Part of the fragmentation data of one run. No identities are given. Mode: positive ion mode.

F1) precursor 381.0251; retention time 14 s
very strong (above 70% of base peak): m/z 203.0535
strong (30-70%): m/z 381.0247
medium (10-30%): m/z 80.9501 199.9877
weak (below 10%): m/z 82.9460 140.9069 153.9841 164.9330 191.0426 194.0280 195.0079 198.8639 200.0457 204.0571 206.9001 207.0114 214.8886 216.8948 216.9541 218.9176 228.0176 260.8695 262.8257 267.0294 274.0450 276.9167 292.8372 296.9894 315.0439 323.0274 335.0366 337.0343 338.0447 345.0642

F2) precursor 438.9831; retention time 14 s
very strong (above 70% of base peak): m/z 403.0064
medium (10-30%): m/z 381.0234 404.0121
weak (below 10%): m/z 80.9490 136.0275 160.0337 199.9861 207.0186 239.0372 255.0309 261.0132 292.9542 322.0164 338.0383 353.0371 383.0257 396.9942 405.0118 421.0208

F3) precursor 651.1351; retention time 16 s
very strong (above 70% of base peak): m/z 315.0800
strong (30-70%): m/z 359.0439
medium (10-30%): m/z 316.0817 651.1345
weak (below 10%): m/z 203.0545 269.0486 337.0609 360.0461 403.0056 438.9807

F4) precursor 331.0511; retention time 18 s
very strong (above 70% of base peak): m/z 331.0523
strong (30-70%): m/z 287.0576
medium (10-30%): m/z 217.0863 305.0632
weak (below 10%): m/z 82.9465 94.0682 126.0232 142.0208 149.0494 150.9831 165.0373 168.0142 180.0537 181.0677 184.0526 187.0392 187.0771 191.0402 195.0425 198.0065 199.0763 204.0607 207.0434 213.0645 225.0582 233.0648 242.0508 243.0672 244.0646 245.0551 251.0332 261.0697 269.0518 287.1261 288.0577 304.0524

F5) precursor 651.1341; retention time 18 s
very strong (above 70% of base peak): m/z 315.0796 359.0436
medium (10-30%): m/z 316.0824 360.0493 651.1347
weak (below 10%): m/z 255.0324 257.0761 269.0471 301.0340 317.0771 381.0215 403.0103

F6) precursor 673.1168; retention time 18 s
very strong (above 70% of base peak): m/z 673.1163
strong (30-70%): m/z 315.0795 337.0611
medium (10-30%): m/z 316.0795 381.0255
weak (below 10%): m/z 203.0532 204.0232 269.0462 292.0740 307.0695 315.0023 318.1049 331.0529 333.0504 336.9545 337.0113 338.0601 339.0562 359.0442 375.0061 377.0067 379.0033 382.0308 396.9954 403.0140 454.9014 454.9516 456.9532 476.9588 513.0042 519.9473 549.0583 554.9006 565.5241 573.0180 670.1187

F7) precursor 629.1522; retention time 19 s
very strong (above 70% of base peak): m/z 337.0616
medium (10-30%): m/z 315.0793 338.0634
weak (below 10%): m/z 316.0841 339.0683 629.1550

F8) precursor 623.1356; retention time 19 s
very strong (above 70% of base peak): m/z 331.0484
strong (30-70%): m/z 540.0067 623.1333
medium (10-30%): m/z 287.0537 332.0520 337.0591 349.0581
weak (below 10%): m/z 305.0649 315.0812 331.9476 333.0504 455.9852 477.9848 541.0085 558.0127

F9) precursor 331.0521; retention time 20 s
very strong (above 70% of base peak): m/z 331.0529
medium (10-30%): m/z 287.0545 305.0650
weak (below 10%): m/z 92.9338 125.1079 140.0248 158.0022 162.0157 165.0403 180.8934 184.9387 186.9246 186.9853 191.8732 199.0777 200.0234 204.0197 207.0493 209.0547 212.0747 225.0557 228.9878 230.9340 242.9427 243.0640 244.0725 251.0369 261.0754 269.0500 278.0802 279.0829 288.0807 288.9928 292.9743 304.2196 306.0706

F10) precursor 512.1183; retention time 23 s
very strong (above 70% of base peak): m/z 331.0417
medium (10-30%): m/z 243.0656 273.0431 289.0393 292.1182 332.0505 381.0235 404.0047
weak (below 10%): m/z 96.9178 162.0586 176.0675 200.0484 224.9957 231.9377 236.0777 276.8540 287.0569 305.0716 312.9832 315.0491 332.9992 333.0323 333.0620 334.0557 337.0638 346.9569 349.0550 361.0125 378.0681 403.8833 412.9837 427.0099 446.9719 459.7971 492.9947

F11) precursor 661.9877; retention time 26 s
very strong (above 70% of base peak): m/z 659.9905
strong (30-70%): m/z 315.0774 622.0264
medium (10-30%): m/z 145.0542 348.8571 353.0304 395.0471 427.9972 440.8366 492.9247 496.2177 505.0568 546.0185 578.0312 622.9055 642.9169
weak (below 10%): m/z 164.9194 182.0819 189.0925 219.0252 294.0999 366.9990 368.9609 374.9210 374.9900 375.9996 382.9221 386.2084 472.9247 480.9879 516.0598 538.1423 599.0956 622.9673 641.0118 661.9969

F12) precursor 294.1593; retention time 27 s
very strong (above 70% of base peak): m/z 160.0615
strong (30-70%): m/z 132.0668
medium (10-30%): m/z 161.0637
weak (below 10%): m/z 114.0567 247.0899

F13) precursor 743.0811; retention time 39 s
very strong (above 70% of base peak): m/z 644.0117
medium (10-30%): m/z 122.0600 645.0078
weak (below 10%): m/z 140.0695 313.0324 337.0609 345.9966 520.0062 540.9959 566.9955 578.0886 636.8447 645.9963 646.0300 663.7861 669.1055 705.9830

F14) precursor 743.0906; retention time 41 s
very strong (above 70% of base peak): m/z 644.0120
medium (10-30%): m/z 210.0527 355.9448 575.0746 614.9621 678.9697
weak (below 10%): m/z 300.8803 315.0045 389.9708 413.9775 465.1107 484.0493 502.9674 508.0101 510.8282 517.1502 555.1951 567.5327 590.8849 619.9036 638.8569 644.1454 645.0088 651.0254 661.0911 706.9843 713.4529 719.1467 739.9637

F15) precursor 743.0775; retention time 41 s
very strong (above 70% of base peak): m/z 644.0165
medium (10-30%): m/z 210.0572 305.2479 436.9766 568.4313 622.0403 645.0204 646.0435
weak (below 10%): m/z 401.9814 437.0199 509.9496 550.9731 560.0397 579.4399 580.0333 582.9804 602.0064 615.8555 626.0492 643.9048 643.9645 645.9708 656.9913 665.8247 706.0102 706.9688 725.1328 741.0595

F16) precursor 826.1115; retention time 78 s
very strong (above 70% of base peak): m/z 622.0329
strong (30-70%): m/z 188.0701
medium (10-30%): m/z 503.4627 623.0252 624.0226 643.9763 643.9971 645.0346
weak (below 10%): m/z 202.9882 205.0972 211.1251 538.8424 539.9977 558.0125 572.8596 602.7698 602.8843 625.7228 631.7147 638.0406 668.9795 696.0020 708.2866 727.3292 742.7640 763.9151 766.0682 767.0396 782.0298 783.9803 799.8420

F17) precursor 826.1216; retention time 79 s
very strong (above 70% of base peak): m/z 622.0270
medium (10-30%): m/z 188.0724 205.0966 623.0231
weak (below 10%): m/z 186.9620 187.9609 188.2404 205.0554 228.9105 248.9131 369.0139 372.9980 393.9723 418.9537 446.0028 477.9955 478.9897 539.9947 552.1667 558.0408 600.0973 622.2202 635.8180 643.9942 651.0065 653.0021 692.8102 695.9427 741.0552 761.1024 775.8660

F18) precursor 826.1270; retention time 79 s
very strong (above 70% of base peak): m/z 622.0331
strong (30-70%): m/z 188.0706 205.0986
medium (10-30%): m/z 623.0275
weak (below 10%): m/z 185.9305 189.0789 203.0531 206.0977 249.0535 267.9413 286.8485 365.9712 385.0305 393.9731 423.0526 513.0141 525.0488 538.0120 575.0552 593.0506 602.2162 616.6476 621.8853 621.9714 622.6391 624.0130 624.0485 630.9490 634.8231 644.0289 651.0371 695.2003 703.8118 728.8320 764.9346 806.2240

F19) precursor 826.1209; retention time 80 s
very strong (above 70% of base peak): m/z 622.0296
medium (10-30%): m/z 188.0691 205.0997 623.0294
weak (below 10%): m/z 146.0601 175.0322 205.0633 248.9775 249.0584 309.9536 333.0360 414.8171 455.9890 470.8910 540.0068 583.9000 614.9413 620.8522 621.7167 621.8920 644.0153 683.3746 707.1630 709.0651 722.8405 751.0199 804.1395 812.1380

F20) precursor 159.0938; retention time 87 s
very strong (above 70% of base peak): m/z 159.0931
strong (30-70%): m/z 132.0810
medium (10-30%): m/z 98.9882 117.0580
weak (below 10%): m/z 111.9717 112.0779 113.9580 127.0336 131.9730 133.9578 141.0529 141.9664

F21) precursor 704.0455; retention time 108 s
very strong (above 70% of base peak): m/z 644.0110
medium (10-30%): m/z 645.0096
weak (below 10%): m/z 83.0206 176.0334 234.9111 370.9480 385.0378 542.9278 543.8561 568.8846 644.6422 646.0139 650.9749 654.1302

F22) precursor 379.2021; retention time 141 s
very strong (above 70% of base peak): m/z 116.0721 377.1435
medium (10-30%): m/z 117.0752 128.0690 153.1029 162.1129 195.1095 203.1045 219.1220 235.9910 262.9818 263.1385 319.1345 330.8496 349.1822 370.1856 377.1093
weak (below 10%): m/z 101.8494 186.9449 207.1117 238.1173 270.9167 289.1393 292.9238 317.2100 330.6843 353.1982 364.9701 379.2054

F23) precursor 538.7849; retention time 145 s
very strong (above 70% of base peak): m/z 538.7839
weak (below 10%): m/z 135.0036 157.1128 171.0801 268.1358 268.8789 287.9825 306.9617 307.1733 320.0969 322.6920 325.1808 326.1155 364.1955 378.9417 380.1972 382.0414 396.8349 403.2259 405.1764 412.7053 431.6771 456.0698 489.9981 502.2208 523.7109 527.2336 529.7926 529.9512 530.2735 536.7224 536.9628

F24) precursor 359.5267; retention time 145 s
very strong (above 70% of base peak): m/z 120.0810
strong (30-70%): m/z 210.1244
medium (10-30%): m/z 86.0625 158.1143 167.1234 175.1203 217.1318 254.1625 307.1603 322.1867 330.1648 353.8611 354.1943
weak (below 10%): m/z 112.0890 113.0897 114.1025 129.1177 151.1266 159.0997 168.0901 170.1185 171.0856 194.1294 195.1082 209.1438 210.1740 237.1331 272.1530 298.1620 305.1583 329.6653 355.1931

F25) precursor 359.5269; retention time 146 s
very strong (above 70% of base peak): m/z 120.0822
strong (30-70%): m/z 86.0632 210.1228 322.1891 329.6704
medium (10-30%): m/z 112.0858 114.0875 121.0854 124.0919 157.1048 175.1208 179.1115 184.1114 217.1332 237.1371 255.1674 272.1584 286.1584 330.1743 347.8417 353.8629
weak (below 10%): m/z 133.0991 140.0866 141.1130 158.0906 207.1153 235.1071 238.0659 269.1346 274.1193 305.1682 318.2086 330.3318 356.2143

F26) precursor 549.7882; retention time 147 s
very strong (above 70% of base peak): m/z 549.7867
medium (10-30%): m/z 110.0724 324.1472
weak (below 10%): m/z 86.0986 129.1037 159.0963 169.0780 170.0609 175.1198 181.0020 191.0960 195.0839 254.1444 257.1525 272.1655 282.1227 287.1406 289.1225 292.9999 296.1493 302.0970 315.9908 319.8984 324.1162 350.9087 359.2638 408.9370 424.8962 452.2216 457.4559 491.4819 507.7307 537.5334 538.7754

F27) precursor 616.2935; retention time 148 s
very strong (above 70% of base peak): m/z 476.0010
strong (30-70%): m/z 80.9491 120.0835 177.1035 186.9619 187.0781 269.9369 270.9097 334.9434 345.0003 444.4798 455.9928 459.7383 478.2556 479.2458 499.1975 519.2457 534.8187 539.9932 554.2764 554.6049 554.7087 558.0192 604.9434 610.9460 616.3011
medium (10-30%): m/z 132.9907 243.9405 274.9438 310.9915 312.1910 314.9927 372.1363 411.9882 453.0856 569.0320

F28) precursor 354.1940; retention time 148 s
very strong (above 70% of base peak): m/z 120.0822
medium (10-30%): m/z 158.0929 162.1130 175.1200 190.0995 195.1115 210.1243 217.1317 245.1301 254.1597 293.0130 305.1634 322.1871
weak (below 10%): m/z 112.0915 127.0902 157.1092 167.1181 175.0820 185.0993 207.1101 209.1354 212.1392 218.1353 226.9582 252.1323 254.9758 255.1623 264.1526 288.1574 299.1687 308.9836 321.6800 323.2067 326.9866

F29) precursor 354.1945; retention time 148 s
very strong (above 70% of base peak): m/z 120.0821
strong (30-70%): m/z 210.1253 254.1600 322.1876
medium (10-30%): m/z 157.0998 175.1207 195.1124 217.1359 321.6687 348.1933
weak (below 10%): m/z 103.0572 112.0883 125.0720 155.0823 158.0962 162.1127 167.1155 176.1153 190.0992 192.1152 193.0965 193.1438 209.1397 211.1305 237.1342 245.1260 255.1624 264.1519 274.1559 293.0144 299.1611 305.1586 314.1500 348.8654 349.1848

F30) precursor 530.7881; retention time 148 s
very strong (above 70% of base peak): m/z 530.7891
weak (below 10%): m/z 139.0499 140.0788 157.1112 175.1180 184.9383 201.1627 236.9228 245.1255 248.0207 262.1734 274.1588 302.1480 316.9986 322.1849 342.9036 359.1434 389.1807 402.2208 404.2092 406.0338 419.2332 456.2443 471.2049 472.2516 487.9891 492.7472 494.0945 513.7776 521.7779 522.2366 522.2802 523.2723 527.2911 528.7505 529.1161

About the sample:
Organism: Homo sapiens
Instrument: maXis
Dataset: DrugMetabolism
Keywords: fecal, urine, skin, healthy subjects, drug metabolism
